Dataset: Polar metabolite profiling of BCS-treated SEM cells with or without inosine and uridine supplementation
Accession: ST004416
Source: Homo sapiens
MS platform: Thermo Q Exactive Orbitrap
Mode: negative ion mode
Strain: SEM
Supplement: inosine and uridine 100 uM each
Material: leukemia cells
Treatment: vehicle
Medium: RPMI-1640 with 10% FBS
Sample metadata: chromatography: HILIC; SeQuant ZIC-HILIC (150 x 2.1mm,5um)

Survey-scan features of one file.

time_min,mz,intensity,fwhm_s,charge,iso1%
3.09,823.916,2.3e6,21,-,-
3.09,291.956,1.8e6,35,-,-
3.11,151.982,4.3e6,10,-,-
3.13,382.947,3.7e6,21,-,-
3.14,140.983,1.0e7,8,-,-
3.14,186.958,6.3e6,33,-,-
3.14,822.913,4.9e6,35,-,-
3.14,87.996,1.9e6,10,-,-
3.14,153.989,1.7e6,8,-,-
3.16,492.932,5.6e6,8,-,-
3.16,245.972,4.1e6,7,-,-
3.16,152.985,1.7e6,16,-,-
3.18,153.994,1.0e7,15,-,-
3.18,307.003,1.9e6,12,-,-
3.20,139.991,1.9e7,8,-,-
3.20,258.000,5.1e6,12,-,-
3.20,395.000,4.7e6,14,-,-
3.20,410.960,2.6e6,23,-,-
3.22,135.987,6.4e6,13,-,-
3.22,258.977,3.2e6,13,-,-
3.22,278.983,1.9e6,10,-,-
3.22,215.988,1.7e6,18,-,-
3.22,395.995,1.7e6,14,-,-
3.24,156.960,3.0e6,28,-,-
3.30,152.985,2.4e6,25,-,-
3.32,394.915,1.6e6,8,-,-
3.34,106.997,3.6e6,21,-,-
3.36,169.993,1.1e8,20,-,-
3.36,87.996,3.2e6,10,-,-
3.37,257.951,3.0e6,12,-,-
3.37,108.004,1.6e6,18,-,-
3.39,306.971,4.6e6,6,-,-
3.39,246.985,2.1e6,10,-,-
3.39,395.015,1.9e6,18,-,-
3.41,257.959,3.4e6,14,-,-
3.41,306.967,3.1e6,31,-,-
3.41,153.990,2.7e6,25,-,-
3.43,258.088,4.6e6,18,-,-
3.43,197.481,3.5e6,30,-,-
3.43,395.168,2.6e6,30,-,-
3.43,273.969,1.6e6,44,-,-
3.45,153.994,1.3e7,21,-,-
3.45,394.930,4.4e6,21,-,-
3.45,94.996,3.9e6,21,-,-
3.45,155.977,2.2e6,15,-,-
3.47,218.990,1.6e6,25,-,-
3.49,110.992,5.1e7,37,-,-
3.49,139.991,2.3e7,20,-,-
3.49,129.021,2.7e6,17,-,-
3.51,258.999,2.6e6,15,-,-
3.53,395.007,3.3e6,10,-,-
3.53,307.003,3.2e6,32,-,-
3.53,278.983,1.6e6,15,-,-
3.55,379.007,1.5e7,5,-,-
3.55,422.996,1.4e7,7,-,-
3.55,207.983,2.8e6,91,-,-
3.55,261.990,1.9e6,13,-,-
3.57,258.090,8.7e6,37,-,-
3.57,123.996,5.3e6,18,-,-
3.57,87.996,4.7e6,14,-,-
3.57,202.014,1.6e6,30,-,-
3.57,140.052,1.5e6,7,-,-
3.57,167.989,1.5e6,20,-,-
3.59,529.963,2.5e6,12,-,-
3.61,258.095,7.6e6,24,-,-
3.61,200.014,2.9e6,16,-,-
3.61,157.012,1.5e6,9,-,-
3.62,174.003,3.7e6,81,-,-
3.62,82.996,2.7e6,31,-,-
3.64,395.180,4.4e6,22,-,-
3.64,257.955,4.2e6,20,-,-
3.64,155.977,1.9e6,6,-,-
3.66,138.970,3.1e6,10,-,-
3.68,153.990,2.9e6,8,-,-
3.68,88.107,2.2e6,38,-,-
3.68,141.986,1.7e6,16,-,-
3.70,106.997,4.7e6,15,-,-
3.70,257.866,3.1e6,15,-,-
3.72,110.992,5.1e7,8,-,-
3.72,124.995,1.2e7,109,-,-
3.72,151.982,8.3e6,41,-,-
3.72,275.972,8.0e6,82,-,-
3.72,175.011,6.5e6,71,-,-
3.72,258.008,6.0e6,3,-,-
3.72,201.002,5.7e6,82,-,-
3.72,94.996,5.7e6,18,-,-
3.72,257.959,4.9e6,12,-,-
3.72,123.996,4.7e6,16,-,-
3.72,394.754,4.6e6,28,-,-
3.72,259.963,2.3e6,8,-,-
3.74,257.874,8.1e6,33,-,-
3.74,175.983,2.8e6,79,-,-
3.74,178.988,2.1e6,33,-,-
3.74,138.944,1.6e6,40,-,-
3.74,147.016,1.6e6,17,-,-
3.76,168.985,8.6e6,109,-,-
3.76,258.012,3.8e6,7,-,-
3.76,394.915,2.3e6,12,-,-
3.76,205.983,2.1e6,17,-,-
3.76,140.994,1.6e6,10,-,-
